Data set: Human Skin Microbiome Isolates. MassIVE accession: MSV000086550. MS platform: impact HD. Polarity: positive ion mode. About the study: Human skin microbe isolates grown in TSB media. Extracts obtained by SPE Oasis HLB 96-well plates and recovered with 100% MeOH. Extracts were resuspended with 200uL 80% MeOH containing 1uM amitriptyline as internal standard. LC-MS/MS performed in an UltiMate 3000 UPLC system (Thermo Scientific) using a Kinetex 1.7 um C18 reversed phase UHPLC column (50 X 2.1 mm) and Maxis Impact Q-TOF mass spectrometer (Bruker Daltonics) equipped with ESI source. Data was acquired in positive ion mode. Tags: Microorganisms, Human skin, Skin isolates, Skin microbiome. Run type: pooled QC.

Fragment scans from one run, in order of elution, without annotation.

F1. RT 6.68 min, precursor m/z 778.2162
strong (>30%): 356.061 355.061 299.049 223.045
medium (5-30%): 429.082 371.092 360.022 359.018 357.059 300.051 284.994 281.037 225.026 224.047

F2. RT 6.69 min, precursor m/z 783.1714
strong (>30%): 783.169
medium (5-30%): 357.059 356.061 355.059 300.053 299.049 223.046
weak (<5%): 431.082 359.017 301.046 225.043 224.047 194.981 184.052

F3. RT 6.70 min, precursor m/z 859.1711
strong (>30%): 859.171
medium (5-30%): 359.025
weak (<5%): 857.165 739.461 419.999 371.090 361.018 360.021 358.035 357.034 356.059 299.050 284.996 223.044

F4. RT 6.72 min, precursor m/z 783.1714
strong (>30%): 783.170
medium (5-30%): 781.209 361.018 357.060 356.060 355.063 223.043 194.982 184.051
weak (<5%): 523.470 431.079 359.021 300.049 299.057

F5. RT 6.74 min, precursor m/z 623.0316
strong (>30%): 623.031 558.014 540.003 477.985
medium (5-30%): 541.006 475.989 457.977 455.982 415.966 413.970 393.963 351.950 331.943 289.930

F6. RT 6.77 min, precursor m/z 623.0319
strong (>30%): 623.032 558.014 540.004 477.985
medium (5-30%): 541.006 475.990 455.982 415.965 413.969 393.963 351.950 331.943 289.929 287.935

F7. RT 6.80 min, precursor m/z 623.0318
strong (>30%): 623.032 558.015 540.004 477.985
medium (5-30%): 541.006 475.989 457.979 455.982 415.966 413.970 393.963 351.951 331.943 289.931

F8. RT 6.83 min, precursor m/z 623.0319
strong (>30%): 623.031 558.014 540.003 477.984
medium (5-30%): 541.005 475.990 457.978 455.982 415.965 413.969 393.963 351.950 331.942 289.930

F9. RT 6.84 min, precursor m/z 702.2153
strong (>30%): 359.019 356.060 355.060 299.049 284.996 223.045
medium (5-30%): 429.081 371.092 360.018 357.058 341.007 300.050 281.037 225.025

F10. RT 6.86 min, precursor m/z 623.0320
strong (>30%): 623.032 558.014 540.003 477.986
medium (5-30%): 541.006 475.989 457.978 455.982 415.966 413.970 393.963 351.950 331.943 289.931

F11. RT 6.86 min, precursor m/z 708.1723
strong (>30%): 708.171
medium (5-30%): 361.018 358.059 357.059 356.061 355.060 301.047 299.050 286.994 225.042 223.046
weak (<5%): 362.017 360.019 300.050

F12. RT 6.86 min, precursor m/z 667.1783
strong (>30%): 360.019 359.019
medium (5-30%): 429.082 361.017 355.060 341.007 299.049 284.996 239.078 225.025 221.066 167.032 149.020 73.011

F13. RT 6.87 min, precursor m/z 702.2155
strong (>30%): 359.019 356.061 355.060 299.049 284.996 223.046
medium (5-30%): 429.082 371.092 360.020 357.059 341.007 300.050 281.037 225.025

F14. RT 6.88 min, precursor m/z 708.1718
strong (>30%): 708.171
medium (5-30%): 361.017 358.058 357.058 356.061 355.060 301.048 299.050 223.045
weak (<5%): 362.017 360.020 300.051 286.994 224.046

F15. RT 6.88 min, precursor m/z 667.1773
strong (>30%): 360.019 359.019
medium (5-30%): 429.081 361.017 355.060 341.007 299.048 284.996 239.078 225.025 221.066 167.032 149.020 73.011

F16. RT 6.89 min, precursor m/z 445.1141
strong (>30%): 360.020 359.018 341.007 225.025 167.033 149.020 147.040
medium (5-30%): 361.016 342.988 324.975 299.049 226.025 150.022 73.011

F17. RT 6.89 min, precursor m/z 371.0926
strong (>30%): 299.047 284.996 266.984
medium (5-30%): 303.009 300.050 286.995 285.995 283.017 281.035 268.966 267.985 225.027 149.020 73.011

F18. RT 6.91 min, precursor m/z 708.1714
strong (>30%): 708.171
medium (5-30%): 361.017 358.059 357.058 356.061 355.060 301.048 300.050 299.049 223.045
weak (<5%): 360.020 286.994 284.997 225.040

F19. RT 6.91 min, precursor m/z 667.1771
strong (>30%): 360.019 359.019 341.006
medium (5-30%): 429.082 361.016 355.060 342.008 299.049 284.996 239.078 225.025 167.032 149.020 73.011

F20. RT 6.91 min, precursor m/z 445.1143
strong (>30%): 360.020 359.019 342.987 341.007 225.025 167.032 149.020 73.011
medium (5-30%): 361.018 342.008 324.974 284.994 207.012 147.040

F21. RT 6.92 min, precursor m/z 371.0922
strong (>30%): 299.048 285.996 284.996 268.964 266.985 73.011
medium (5-30%): 368.415 303.009 283.020 281.039 269.965 267.984 149.020 91.025

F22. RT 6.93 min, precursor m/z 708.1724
strong (>30%): 708.171
medium (5-30%): 361.017 358.059 357.058 356.061 355.060 301.046 299.050 223.045
weak (<5%): 362.017 360.019 300.050 286.993 225.040

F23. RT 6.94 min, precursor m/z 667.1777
strong (>30%): 360.020 359.019 341.007 225.025
medium (5-30%): 429.082 361.017 355.060 299.049 284.996 239.078 221.066 167.032 149.020 73.011

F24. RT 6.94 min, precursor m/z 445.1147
strong (>30%): 360.017 359.019 341.006 225.025 167.033 149.020 73.012
medium (5-30%): 361.016 342.987 324.973 299.048 226.026 207.014 147.040

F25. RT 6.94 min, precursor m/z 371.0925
strong (>30%): 299.050 284.996 268.965 266.984 73.011
medium (5-30%): 303.007 300.048 286.996 285.996 283.016 281.038 265.007 167.031 91.026

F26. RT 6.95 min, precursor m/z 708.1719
strong (>30%): 708.171
medium (5-30%): 361.017 360.019 358.059 357.059 356.060 355.059 302.048 301.047 300.050 299.049 286.995 225.038 223.046

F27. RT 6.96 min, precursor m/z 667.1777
strong (>30%): 360.019 359.019 239.078 225.024
medium (5-30%): 361.018 355.060 341.007 311.282 299.049 284.995 283.250 167.033 149.020 73.011

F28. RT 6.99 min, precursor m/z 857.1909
strong (>30%): 857.190
medium (5-30%): 429.083 359.019 357.059 356.060 355.060 300.050 299.048 223.045
weak (<5%): 430.082 301.048 284.998 225.042 224.046

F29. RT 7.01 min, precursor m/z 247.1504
strong (>30%): 124.059
medium (5-30%): 165.090 154.048 148.062 120.052 107.031 83.027
weak (<5%): 149.062 125.062 121.057 65.997

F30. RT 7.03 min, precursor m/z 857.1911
strong (>30%): 857.192
medium (5-30%): 357.058 356.061 355.060 300.048 299.049 223.046
weak (<5%): 431.081 430.082 429.080 361.015 360.018 359.017 284.993
